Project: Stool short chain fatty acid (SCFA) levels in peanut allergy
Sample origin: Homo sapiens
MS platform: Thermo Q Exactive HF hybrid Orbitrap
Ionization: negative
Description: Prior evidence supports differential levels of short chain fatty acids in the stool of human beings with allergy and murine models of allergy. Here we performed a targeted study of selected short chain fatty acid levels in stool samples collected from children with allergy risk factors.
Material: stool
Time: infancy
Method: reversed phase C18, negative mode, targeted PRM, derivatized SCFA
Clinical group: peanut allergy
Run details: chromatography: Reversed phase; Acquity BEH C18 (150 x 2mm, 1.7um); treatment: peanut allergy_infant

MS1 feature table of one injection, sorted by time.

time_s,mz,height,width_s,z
596,299.1601,2.9e4,11,-
596,305.9179,6.7e3,66,-
596,225.9155,7.5e3,2,-
596,213.0224,7.3e3,44,-
596,356.8310,5.4e3,9,-
597,379.1766,8.1e3,6,-
597,219.9498,6.9e3,43,-
597,243.1237,5.9e3,10,-
597,297.2444,1.7e4,8,-
597,431.2291,6.1e3,3,-
597,356.9244,5.6e3,8,-
598,380.1599,6.4e3,9,-
598,165.0549,5.5e3,4,-
598,385.1333,1.2e4,4,-
598,381.1923,1.2e4,6,-
598,253.9036,5.9e3,4,-
598,222.9109,5.3e3,3,-
598,342.8731,5.1e3,3,-
598,385.1695,1.2e4,5,-
598,200.9191,5.4e3,12,-
598,445.0842,5.4e3,9,-
598,367.1469,5.2e3,11,-
598,360.8584,5.2e3,3,-
599,174.9143,1.2e4,4,-
599,235.8616,9.3e3,5,-
599,308.1255,7.0e3,2,-
599,180.9294,6.9e3,5,-
599,437.8491,5.8e3,1,-
599,255.0333,5.2e3,5,-
599,297.0621,1.8e4,4,-
599,286.0329,7.9e3,4,-
599,379.1202,7.5e3,7,-
599,156.9244,7.3e3,41,-
599,302.1188,7.0e3,8,-
599,428.1147,5.7e3,6,-
599,218.9341,5.6e3,7,-
599,171.8310,8.9e3,5,-
599,248.1042,7.8e3,3,-
599,166.0138,5.5e3,5,-
599,257.1760,5.3e3,6,-
599,154.9896,6.3e3,10,-
600,336.1761,1.8e4,6,-
600,331.0800,1.5e4,3,-
600,204.9563,5.5e3,9,-
600,366.8752,5.4e3,3,-
600,319.1141,7.6e3,3,-
601,387.1149,5.9e3,5,-
601,266.9102,5.8e3,4,-
601,251.1265,3.1e4,3,1
601,345.1557,2.2e4,4,-
601,375.1817,1.6e4,3,-
601,397.1638,1.0e4,3,-
601,383.2080,6.3e3,4,-
601,193.9262,6.0e3,14,-
601,196.8944,5.7e3,6,-
601,297.0640,1.4e4,3,-
601,353.0928,1.2e4,3,-
601,307.0873,1.2e4,3,-
601,345.1714,1.1e4,5,-
601,174.9143,9.4e3,2,-
601,321.9041,7.3e3,39,-
601,256.9391,6.5e3,10,-
602,370.0830,1.1e4,3,-
602,263.8896,7.5e3,13,-
602,343.0639,6.8e3,3,-
602,265.0309,6.2e3,7,-
602,214.1072,6.0e3,18,-
602,306.1462,6.9e3,8,-
602,215.0922,5.9e3,8,-
602,297.2449,1.7e4,10,-
602,174.9965,1.2e4,9,-
602,287.9058,6.4e3,18,-
602,286.9124,5.4e3,2,-
603,344.2292,6.4e3,2,-
603,180.9294,5.9e3,2,-
603,168.8355,5.7e3,7,-
603,274.8859,5.4e3,3,-
603,294.8856,5.2e3,9,-
603,171.8313,8.9e3,6,-
603,249.9049,6.0e3,7,-
603,264.9094,5.8e3,10,-
603,199.0972,5.8e3,10,-
604,292.8708,5.9e3,5,-
604,237.8975,5.7e3,3,-
604,286.9701,5.8e3,2,-
604,236.8873,5.3e3,4,-
604,443.1689,1.9e4,3,-
604,393.1357,1.7e4,8,-
604,388.8789,6.5e3,35,-
604,192.9451,5.5e3,2,-
604,277.9066,5.3e3,6,-
604,382.1392,5.2e3,2,-
605,299.1601,2.3e4,2,-
605,255.1061,7.9e3,6,-
605,449.1233,6.1e3,3,-
605,180.9299,5.7e3,2,-
605,450.0941,8.0e3,2,-
605,328.1840,6.7e3,9,-
605,208.0360,5.6e3,3,-
605,190.9483,1.8e4,11,-
